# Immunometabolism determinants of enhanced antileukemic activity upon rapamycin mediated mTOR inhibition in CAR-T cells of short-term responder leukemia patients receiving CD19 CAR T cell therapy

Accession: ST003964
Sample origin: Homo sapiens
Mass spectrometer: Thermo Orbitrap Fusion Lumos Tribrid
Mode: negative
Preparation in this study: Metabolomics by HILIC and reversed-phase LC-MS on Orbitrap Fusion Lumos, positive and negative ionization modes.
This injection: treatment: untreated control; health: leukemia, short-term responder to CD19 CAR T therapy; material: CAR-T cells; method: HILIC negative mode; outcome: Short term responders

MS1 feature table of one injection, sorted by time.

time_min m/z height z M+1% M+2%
0.72 278.185 4.8e4 - - -
0.73 114.921 5.8e4 - - -
0.73 238.145 4.2e4 - - -
0.74 179.071 7.6e4 - - -
0.74 286.888 4.6e4 - - -
0.75 90.028 4.4e4 - - -
0.77 134.895 5.3e5 - - -
0.77 116.933 1.3e5 - - -
0.77 88.015 8.8e4 - - -
0.77 158.946 8.7e4 - - -
0.77 213.113 4.8e4 - - -
0.77 182.997 4.2e4 - - -
0.78 232.979 5.7e4 - - -
0.78 90.010 4.7e4 - - -
0.79 113.994 2.4e5 - - -
0.79 105.960 4.2e4 - - -
0.80 158.947 9.2e4 - - -
0.80 87.003 5.4e4 - - -
0.81 98.949 2.4e5 - - -
0.81 100.946 8.9e4 - - -
0.81 241.181 4.9e4 - - -
0.81 148.953 4.3e4 - - -
0.81 329.234 4.1e4 - - -
0.82 296.981 6.0e4 - - -
0.83 94.005 1.2e5 - - -
0.83 123.020 4.3e4 - - -
0.83 197.093 4.3e4 - - -
0.84 180.957 1.5e5 - - -
0.84 489.278 6.8e4 - - -
0.84 461.210 6.5e4 - - -
0.85 441.204 2.2e5 1 27 -
0.85 341.179 1.0e5 - - -
0.85 327.164 8.3e4 - - -
0.85 173.118 6.1e4 - - -
0.85 317.139 5.7e4 - - -
0.85 313.239 5.6e4 - - -
0.85 80.965 5.3e4 - - -
0.85 298.247 5.0e4 - - -
0.85 97.931 4.1e4 - - -
0.86 243.124 5.6e4 - - -
0.86 249.023 2.9e5 - - -
0.86 112.990 1.3e5 - - -
0.87 285.888 2.0e5 - - -
0.87 158.931 7.5e4 - - -
0.87 315.011 5.2e4 - - -
0.88 116.010 7.7e4 - - -
0.88 188.986 6.7e4 - - -
0.88 288.976 6.4e4 - - -
0.88 230.997 4.8e4 - - -
0.88 307.156 4.1e4 - - -
0.89 137.036 6.6e4 - - -
0.89 112.992 5.2e4 - - -
0.89 288.029 5.2e4 - - -
0.90 298.130 3.4e5 1 16 -
0.90 158.947 9.2e4 - - -
0.90 258.864 7.3e4 - - -
0.90 377.273 4.1e4 - - -
0.91 136.991 1.1e5 - - -
0.91 349.242 9.4e4 - - -
0.91 88.015 9.2e4 - - -
0.91 335.225 5.7e4 - - -
0.91 124.002 4.3e4 - - -
0.92 321.211 5.5e5 1 16 -
0.92 156.001 1.1e5 - - -
0.92 323.961 9.7e4 - - -
0.92 346.260 6.7e4 - - -
0.92 365.236 4.8e4 - - -
0.92 143.035 4.7e4 - - -
0.92 353.049 4.4e4 - - -
0.93 172.991 3.3e5 - - -
0.93 135.971 1.8e5 - - -
0.93 295.175 1.5e5 - - -
0.93 95.025 9.5e4 - - -
0.93 393.104 6.0e4 - - -
0.93 180.042 6.0e4 - - -
0.93 152.035 5.0e4 - - -
0.94 168.989 7.3e4 - - -
0.95 395.247 4.2e5 1 22 -
0.95 365.073 8.6e4 - - -
0.95 288.010 8.4e4 - - -
0.95 381.247 7.2e4 - - -
0.95 347.151 4.9e4 - - -
0.96 381.232 5.3e5 1 19 -
0.96 367.216 3.8e5 1 21 -
0.97 353.200 3.9e5 - - -
0.98 459.231 4.7e5 1 34 -
0.98 225.062 1.7e5 - - -
0.98 439.274 1.6e5 - - -
0.98 703.553 7.4e4 - - -
0.98 209.031 7.2e4 - - -
0.98 202.958 6.2e4 - - -
0.99 150.009 2.9e5 - - -
0.99 75.962 2.9e5 - - -
0.99 287.979 2.8e5 - - -
0.99 287.976 2.5e5 - - -
0.99 167.020 2.1e5 - - -
0.99 425.258 1.6e5 - - -
0.99 183.005 1.3e5 - - -
0.99 92.965 1.2e5 - - -
0.99 91.957 1.2e5 - - -
0.99 288.019 1.0e5 - - -
0.99 209.085 7.5e4 - - -
0.99 239.074 6.6e4 - - -
0.99 243.053 5.4e4 - - -
0.99 700.295 5.4e4 - - -
0.99 162.982 4.8e4 - - -
0.99 125.900 4.1e4 - - -
1.00 77.259 2.7e5 - - -
1.00 227.973 2.7e5 - - -
1.00 228.981 1.6e5 - - -
1.00 271.963 1.2e5 - - -
1.00 681.297 1.2e5 1 58 -
1.00 459.327 1.1e5 - - -
1.00 255.160 8.2e4 - - -
1.00 92.025 8.1e4 - - -
1.00 151.040 6.5e4 - - -
1.00 271.119 5.8e4 - - -
1.00 223.041 5.4e4 - - -
1.00 173.828 5.2e4 - - -
1.00 94.001 5.1e4 - - -
1.00 185.046 4.6e4 - - -
1.00 126.056 4.6e4 - - -
1.00 135.051 4.1e4 - - -
1.01 341.966 2.6e5 - - -
1.01 397.226 1.9e5 - - -
1.01 77.369 1.8e5 - - -
1.01 239.024 1.3e5 - - -
1.01 585.328 7.4e4 - - -
1.01 301.974 4.7e4 - - -
1.01 222.077 4.2e4 - - -
1.02 250.145 4.1e5 1 18 -
1.02 279.127 2.8e5 - - -
1.02 465.288 1.2e5 - - -
1.02 483.300 6.1e4 - - -
1.02 242.967 5.2e4 - - -
1.03 134.895 3.0e5 - - -
1.03 637.174 2.7e5 - - -
1.03 469.284 7.0e4 - - -
1.03 185.962 6.3e4 - - -
1.04 698.287 5.7e5 1 30 -
1.04 353.216 5.2e5 1 23 -
1.04 443.248 2.5e5 1 39 -
1.04 194.906 2.1e5 - - -
1.04 76.970 1.6e5 - - -
1.04 270.026 1.6e5 - - -
1.04 227.004 9.1e4 - - -
1.04 226.007 8.4e4 - - -
1.04 753.227 8.1e4 - - -
1.04 367.231 7.5e4 - - -
1.04 242.104 6.5e4 - - -
1.04 201.026 6.1e4 - - -
1.05 655.422 4.5e5 1 52 -
1.05 249.150 2.1e5 - - -
1.05 447.384 2.0e5 - - -
1.05 425.110 2.0e5 - - -
1.05 315.058 1.9e5 - - -
1.05 81.296 1.8e5 - - -
1.05 411.094 1.8e5 - - -
1.05 387.061 1.6e5 - - -
1.05 467.305 1.5e5 - - -
1.05 265.075 1.5e5 - - -
1.05 292.192 1.5e5 - - -
1.05 711.307 1.5e5 - - -
1.05 92.022 1.4e5 - - -
1.05 421.203 1.1e5 - - -
1.05 81.298 1.1e5 - - -
1.05 432.954 9.8e4 - - -
1.05 79.957 8.7e4 - - -
1.05 707.394 8.3e4 - - -
1.05 300.044 7.7e4 - - -
1.06 687.412 4.9e5 1 42 -
1.06 361.157 4.6e5 - - -
1.06 369.051 4.4e5 - - -
1.06 407.188 4.0e5 - - -
1.06 671.417 3.7e5 1 45 -
1.06 393.172 3.4e5 - - -
1.06 211.134 2.9e5 - - -
1.06 416.022 2.8e5 - - -
1.06 197.027 2.7e5 - - -
1.06 653.169 2.6e5 - - -
1.06 447.135 2.2e5 - - -
1.06 357.014 1.7e5 - - -
1.06 77.792 1.6e5 - - -
1.06 267.091 1.6e5 - - -
1.06 433.066 1.6e5 - - -
1.06 173.958 1.1e5 - - -
1.06 379.216 1.1e5 - - -
1.06 77.794 1.0e5 - - -
1.06 273.135 8.1e4 - - -
1.06 226.145 5.8e4 - - -
1.07 283.101 5.1e5 - - -
1.07 337.184 3.9e5 - - -
1.07 501.416 3.7e5 - - -
1.07 596.527 2.8e5 1 44 -
1.07 287.143 2.6e5 - - -
1.07 288.013 2.3e5 - - -
1.07 272.119 1.9e5 - - -
1.07 536.504 1.9e5 - - -
1.07 487.401 1.7e5 - - -
1.07 475.364 1.6e5 - - -
